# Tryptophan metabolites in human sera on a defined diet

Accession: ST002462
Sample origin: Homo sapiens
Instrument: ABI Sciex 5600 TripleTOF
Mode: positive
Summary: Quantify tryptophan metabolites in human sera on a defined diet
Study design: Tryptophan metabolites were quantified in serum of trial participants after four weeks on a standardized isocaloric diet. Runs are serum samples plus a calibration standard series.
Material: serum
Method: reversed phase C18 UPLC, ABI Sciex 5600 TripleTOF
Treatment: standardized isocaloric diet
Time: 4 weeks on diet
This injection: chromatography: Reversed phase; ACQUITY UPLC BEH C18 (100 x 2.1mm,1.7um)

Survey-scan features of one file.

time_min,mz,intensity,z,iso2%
13.57,317.248,2.7e2,-,-
13.57,355.285,2.1e2,-,-
13.57,149.147,2.1e2,-,-
13.61,497.333,6.6e2,-,-
13.61,477.416,5.4e2,-,-
13.61,227.188,4.9e2,-,-
13.61,351.256,3.6e2,-,-
13.61,293.244,3.4e2,-,-
13.61,277.248,3.2e2,-,-
13.61,371.208,3.0e2,-,-
13.61,429.301,2.9e2,-,-
13.61,409.804,2.1e2,-,-
13.61,311.257,2.0e2,-,-
13.61,393.256,1.4e2,-,-
13.65,494.890,7.0e2,-,-
13.65,365.237,5.1e2,-,-
13.65,491.909,5.0e2,2,-
13.65,329.273,3.2e2,-,-
13.65,207.197,2.9e2,-,-
13.65,449.342,2.8e2,-,-
13.65,447.438,2.8e2,-,-
13.65,333.244,2.5e2,-,-
13.65,367.341,2.3e2,-,-
13.65,405.382,2.3e2,-,-
13.65,220.203,1.1e2,-,-
13.65,239.115,9.7e1,-,-
13.69,351.260,3.2e2,-,-
13.69,351.345,1.9e2,-,-
13.69,175.165,1.4e2,-,-
13.69,361.278,1.3e2,-,-
13.69,270.308,9.9e1,-,-
13.72,447.877,5.2e2,-,-
13.72,469.894,4.5e2,-,-
13.72,408.357,4.5e2,-,-
13.72,452.000,4.2e2,-,-
13.72,197.174,3.9e2,-,-
13.72,226.205,3.9e2,-,-
13.72,244.218,3.5e2,-,-
13.72,179.162,3.5e2,-,-
13.72,489.373,3.1e2,-,-
13.72,404.332,3.1e2,-,-
13.72,456.391,2.6e2,-,-
13.72,412.823,2.4e2,-,-
13.72,236.194,1.6e2,-,-
13.72,209.176,1.6e2,-,-
13.72,339.325,1.5e2,-,-
13.72,193.178,1.3e2,-,-
13.76,203.186,3.8e2,-,-
13.76,245.253,3.2e2,-,-
13.76,305.271,2.9e2,-,-
13.76,409.358,2.8e2,-,-
13.76,371.145,2.0e2,-,-
13.76,345.318,1.8e2,-,-
13.76,368.345,1.8e2,-,-
13.76,213.171,1.4e2,-,-
13.80,237.210,4.9e2,-,-
13.80,395.329,2.7e2,-,-
13.84,414.838,6.4e2,-,-
13.84,368.229,2.9e2,-,-
13.88,303.266,5.6e2,-,-
13.88,384.306,5.1e2,-,-
13.88,467.417,5.1e2,-,-
13.88,255.260,4.9e2,-,-
13.88,499.053,4.3e2,-,-
13.88,237.247,3.5e2,-,-
13.88,278.242,2.6e2,-,-
13.88,493.374,2.5e2,-,-
13.88,485.040,1.8e2,-,-
13.88,421.381,1.6e2,-,-
13.88,384.371,1.3e2,-,-
13.88,415.833,1.3e2,-,-
13.88,266.210,1.2e2,-,-
13.92,487.400,7.2e2,-,-
13.92,441.350,6.7e2,-,-
13.92,419.365,6.1e2,-,-
13.92,498.917,6.1e2,-,-
13.92,393.340,5.1e2,-,-
13.92,447.402,4.1e2,-,-
13.92,261.176,4.0e2,-,-
13.92,459.409,4.0e2,-,-
13.92,436.398,3.5e2,-,-
13.92,423.398,2.9e2,-,-
13.92,371.364,2.3e2,-,-
13.92,189.168,2.2e2,-,-
13.92,411.388,2.1e2,-,-
13.92,284.292,2.0e2,-,-
13.92,472.016,2.0e2,-,-
13.92,299.254,1.6e2,-,-
13.92,247.216,1.6e2,-,-
13.92,315.213,1.5e2,-,-
13.95,456.671,5.0e2,3,-
13.95,251.229,3.6e2,-,-
13.95,295.223,3.1e2,-,-
13.95,455.019,3.1e2,-,-
13.95,282.310,2.6e2,-,-
13.95,463.289,2.5e2,-,-
13.95,265.208,2.4e2,-,-
13.95,453.364,2.0e2,-,-
13.99,465.446,4.2e2,-,-
13.99,441.994,4.1e2,3,-
13.99,294.245,3.7e2,-,-
13.99,451.433,3.5e2,-,-
13.99,371.231,3.4e2,-,-
13.99,495.465,2.8e2,-,-
13.99,307.299,2.0e2,-,-
13.99,452.434,2.0e2,-,-
13.99,377.313,1.6e2,-,-
13.99,421.313,1.3e2,-,-
13.99,287.305,1.2e2,-,-
13.99,355.327,1.0e2,-,-
14.03,485.414,6.0e2,-,-
14.03,433.376,5.5e2,-,-
14.03,463.398,5.3e2,-,-
14.03,476.902,5.0e2,2,-
14.03,327.291,4.7e2,-,-
14.03,446.873,3.8e2,-,-
14.03,412.638,2.5e2,-,-
14.03,369.235,1.7e2,-,-
14.03,407.438,1.4e2,-,-
14.03,358.346,1.4e2,-,-
14.07,257.204,6.3e2,-,-
14.07,454.887,5.5e2,-,-
14.07,457.420,5.2e2,-,-
14.07,389.311,3.8e2,-,-
14.07,253.244,3.4e2,-,-
14.07,407.327,3.1e2,-,-
14.07,372.406,2.6e2,-,-
14.07,476.379,2.0e2,-,-
14.07,313.309,1.9e2,-,-
14.07,242.311,1.4e2,-,-
14.11,432.870,3.8e2,-,-
14.11,385.349,2.5e2,-,-
14.11,420.805,1.4e2,-,-
14.15,481.338,5.3e2,1,-
14.18,490.698,6.1e2,-,-
14.18,277.212,4.1e2,-,-
14.18,359.341,2.1e2,-,-
14.22,474.368,6.7e2,-,-
14.22,257.255,6.4e2,-,-
14.22,476.021,6.3e2,-,-
14.22,461.676,6.0e2,-,-
14.22,339.333,5.7e2,-,-
14.22,163.091,5.5e2,-,-
14.22,345.282,5.1e2,-,-
14.22,263.266,4.9e2,-,-
14.22,159.154,4.8e2,-,-
14.22,413.832,4.8e2,-,-
14.22,255.260,4.5e2,-,-
14.22,372.408,4.2e2,-,-
14.22,282.311,3.8e2,-,-
14.22,410.855,3.8e2,2,-
14.22,243.236,3.6e2,-,-
14.22,471.376,3.3e2,-,-
14.22,317.247,3.3e2,-,-
14.22,236.193,2.8e2,-,-
14.22,361.207,2.8e2,-,-
14.22,474.702,2.7e2,-,-
14.22,405.420,2.6e2,-,-
14.22,214.203,2.5e2,-,-
14.22,349.228,2.4e2,-,-
14.22,217.204,2.2e2,-,-
14.22,416.332,2.2e2,-,-
14.22,409.329,2.0e2,-,-
14.22,163.163,1.7e2,-,-
14.22,433.316,1.7e2,-,-
14.22,115.121,1.6e2,-,-
14.22,283.207,1.5e2,-,-
14.22,220.136,1.5e2,-,-
14.22,229.219,1.5e2,-,-
14.22,241.203,1.4e2,-,-
14.22,173.171,1.3e2,-,-
14.22,270.310,1.2e2,-,-
14.26,410.306,6.6e2,-,-
14.26,448.403,4.6e2,-,-
14.26,388.293,4.3e2,-,-
14.26,459.691,3.9e2,3,-
14.26,429.386,3.3e2,-,-
14.26,368.227,3.1e2,-,-
14.26,391.818,2.4e2,-,-
14.26,476.691,1.5e2,-,-
14.26,419.308,1.5e2,-,-
14.26,100.964,1.1e2,-,-
14.30,449.415,5.6e2,1,-
14.30,331.300,5.6e2,-,-
14.30,467.421,5.6e2,-,-
14.30,473.353,5.1e2,-,-
14.30,407.289,5.0e2,-,-
14.30,446.666,4.5e2,-,-
14.30,353.274,2.6e2,-,-
14.30,493.450,2.3e2,-,-
14.30,351.293,2.2e2,-,-
14.30,361.280,2.2e2,-,-
14.30,380.323,1.9e2,-,-
14.30,475.430,1.7e2,-,-
14.30,385.390,1.6e2,-,-
14.30,247.218,1.4e2,-,-
14.30,233.252,9.6e1,-,-
14.34,477.378,6.1e2,-,-
14.34,437.378,4.9e2,-,-
14.34,380.293,3.9e2,-,-
14.34,431.987,2.6e2,-,-
14.34,295.184,1.3e2,-,-
14.34,193.143,7.6e1,-,-
14.38,485.374,7.2e2,-,-
14.38,371.288,6.4e2,-,-
14.38,315.253,5.6e2,-,-
14.38,396.291,4.3e2,-,-
14.38,483.909,4.3e2,-,-
14.38,492.425,2.5e2,-,-
14.38,403.408,1.7e2,-,-
14.38,443.387,1.5e2,-,-
14.38,307.222,9.1e1,-,-
14.41,291.264,3.2e2,-,-
14.41,417.382,2.9e2,-,-
14.41,283.432,2.7e2,-,-
14.41,269.278,1.8e2,-,-
14.45,469.384,3.8e2,-,-
14.45,415.203,3.1e2,-,-
14.45,471.402,3.0e2,-,-
14.45,461.892,2.8e2,-,-
14.45,453.880,2.6e2,-,-
14.45,245.253,2.5e2,-,-
14.45,336.268,1.6e2,-,-
14.45,313.317,1.4e2,-,-
14.45,420.371,1.3e2,-,-
14.45,319.286,1.0e2,-,-
14.49,493.719,4.4e2,3,-
14.49,205.179,2.5e2,-,-
14.49,309.242,2.4e2,-,-
14.49,488.048,2.4e2,-,-
14.53,450.871,6.8e2,2,-
14.53,480.694,5.6e2,-,-
14.53,466.348,5.3e2,-,-
14.53,479.381,4.6e2,-,-
14.53,371.301,3.6e2,-,-
14.53,469.379,3.3e2,-,-
14.53,479.040,3.2e2,-,-
14.53,369.235,3.0e2,-,-
14.53,308.331,2.6e2,-,-
14.53,473.703,2.0e2,-,-
14.53,417.307,1.9e2,-,-
14.53,433.382,1.6e2,-,-
14.53,347.334,1.3e2,-,-
14.53,350.296,9.0e1,-,-
14.57,443.237,3.1e2,-,-
14.57,207.197,2.6e2,-,-
14.57,481.364,2.4e2,-,-
14.57,407.292,2.1e2,-,-
14.57,484.390,1.5e2,-,-
14.57,466.689,1.3e2,-,-
14.57,194.137,1.0e2,-,-
14.57,189.184,9.8e1,-,-
14.61,255.261,4.4e2,-,-
14.61,297.276,3.6e2,-,-
14.61,357.322,3.6e2,-,-
14.61,493.420,3.5e2,-,-
14.61,371.207,2.4e2,-,-
14.61,354.237,2.4e2,-,-
14.61,395.313,2.2e2,-,-
14.61,371.145,2.2e2,-,-
14.61,463.435,2.1e2,-,-
14.61,307.260,1.8e2,-,-
14.61,349.227,1.5e2,-,-
14.61,408.196,7.1e1,-,-
14.64,465.340,7.1e2,-,-
14.64,319.261,6.1e2,-,-
14.64,226.205,5.0e2,-,-
14.64,466.017,4.3e2,-,-
14.64,389.314,3.4e2,-,-
14.64,239.263,2.2e2,-,-
14.64,397.264,2.0e2,-,-
14.64,417.349,1.7e2,-,-
14.64,342.820,1.5e2,-,-
14.64,377.312,1.4e2,-,-
14.68,419.366,5.0e2,-,-
14.68,420.341,4.0e2,1,-
14.68,495.355,3.6e2,-,-
14.68,428.856,3.4e2,-,-
14.68,468.364,2.7e2,-,-
14.68,405.420,1.1e2,-,-
14.72,485.376,3.4e2,-,-
14.72,465.372,2.6e2,-,-
14.76,222.171,7.2e2,-,-
14.76,135.129,3.1e2,-,-
14.76,398.322,2.3e2,-,-
14.76,165.144,2.0e2,-,-
14.76,435.354,2.0e2,-,-
14.76,433.345,1.8e2,-,-
14.76,452.009,1.4e2,3,-
14.76,361.318,1.3e2,-,-
14.76,239.116,1.2e2,-,-
14.80,407.329,5.5e2,1,-
14.80,163.127,4.7e2,-,-
14.80,181.141,4.0e2,-,-
14.80,451.338,3.2e2,1,-
14.80,180.157,2.6e2,-,-
14.80,436.661,2.4e2,3,-
14.80,467.372,2.2e2,-,-
14.80,257.255,1.9e2,-,-
14.80,412.820,1.6e2,-,-
14.80,422.312,1.5e2,-,-
14.80,419.310,1.4e2,-,-
14.80,255.224,1.3e2,-,-
14.80,355.328,1.1e2,-,-
14.84,242.238,6.5e2,-,-
14.84,487.358,6.1e2,1,-
14.84,482.403,5.0e2,-,-
14.84,347.299,4.7e2,-,-
14.84,240.223,3.4e2,-,-
14.84,385.352,3.0e2,-,-
14.84,393.345,2.9e2,-,-
14.84,266.204,2.7e2,-,-
14.84,273.290,2.6e2,-,-
14.84,365.312,2.6e2,-,-
14.84,499.402,1.9e2,-,-
14.84,225.209,1.6e2,-,-
14.84,493.449,1.6e2,-,-
14.84,429.354,1.6e2,-,-
14.84,499.436,1.5e2,-,-
14.84,311.218,1.3e2,-,-
14.87,226.205,7.1e2,-,-
14.87,250.206,5.6e2,-,-
14.87,121.112,3.5e2,-,-
14.87,403.827,2.9e2,1,-
14.87,498.730,2.6e2,-,-
14.87,490.920,2.5e2,-,-
14.87,181.176,1.6e2,-,-
14.87,175.165,1.6e2,-,-
14.87,280.189,1.6e2,-,-
14.87,331.300,1.2e2,-,-
14.87,414.825,9.8e1,-,-
14.87,358.349,8.9e1,-,-
14.87,313.312,8.7e1,-,-
14.91,407.288,6.8e2,1,-
14.91,494.421,5.2e2,-,-
14.91,284.291,4.9e2,-,-
14.91,305.192,4.9e2,-,-
14.91,251.228,4.2e2,-,-
14.91,95.093,3.7e2,-,-
14.91,192.156,3.7e2,-,-
14.91,399.313,3.3e2,-,-
14.91,311.215,2.8e2,-,-
14.91,227.225,2.6e2,-,-
14.91,327.256,2.6e2,-,-
14.91,343.238,2.3e2,-,-
14.91,419.801,2.2e2,-,-
14.91,241.280,2.1e2,-,-
14.91,441.294,2.1e2,-,-
14.91,452.368,1.9e2,-,-
14.91,415.406,1.9e2,-,-
14.91,273.199,1.8e2,-,-
14.91,326.418,1.8e2,-,-
14.91,416.331,1.7e2,-,-
14.91,97.072,1.3e2,-,-
14.91,167.051,1.3e2,-,-
14.91,363.296,1.3e2,-,-
14.91,199.116,1.1e2,-,-
14.91,209.212,1.1e2,-,-
14.91,105.078,9.3e1,-,-
14.95,395.149,7.2e2,-,-
14.95,257.203,4.0e2,-,-
14.95,495.192,2.6e2,-,-
14.95,498.725,2.4e2,-,-
14.95,136.074,1.2e2,-,-
14.95,379.325,1.2e2,-,-
14.95,397.802,1.1e2,-,-
14.95,123.091,7.8e1,-,-
14.99,294.276,6.8e2,-,-
14.99,330.302,3.8e2,-,-
14.99,181.140,3.0e2,-,-
14.99,459.306,3.0e2,-,-
14.99,327.288,2.2e2,-,-
14.99,457.338,2.2e2,-,-
14.99,296.293,2.1e2,-,-
14.99,153.142,1.9e2,-,-
14.99,85.071,1.6e2,-,-
14.99,381.325,1.4e2,-,-
14.99,391.399,1.3e2,-,-
14.99,229.222,8.5e1,-,-
15.03,107.094,5.9e2,-,-
15.03,108.090,4.4e2,-,-
15.03,93.077,3.6e2,-,-
15.03,387.305,3.2e2,-,-
15.03,323.294,1.6e2,-,-
15.03,481.403,1.4e2,-,-
15.03,459.374,1.4e2,-,-
15.03,270.309,9.8e1,-,-
15.07,463.394,6.2e2,-,-
15.07,423.398,4.2e2,-,-
15.07,471.884,2.6e2,-,-
15.07,483.712,2.3e2,3,-
15.07,421.306,2.2e2,-,-
15.07,469.037,1.9e2,-,-
15.07,404.329,1.6e2,-,-
15.07,403.141,1.2e2,-,-
15.07,463.436,9.4e1,-,-
15.10,479.391,5.8e2,2,-
15.10,185.136,5.4e2,-,-
15.10,139.124,3.5e2,-,-
15.10,470.689,3.2e2,3,-
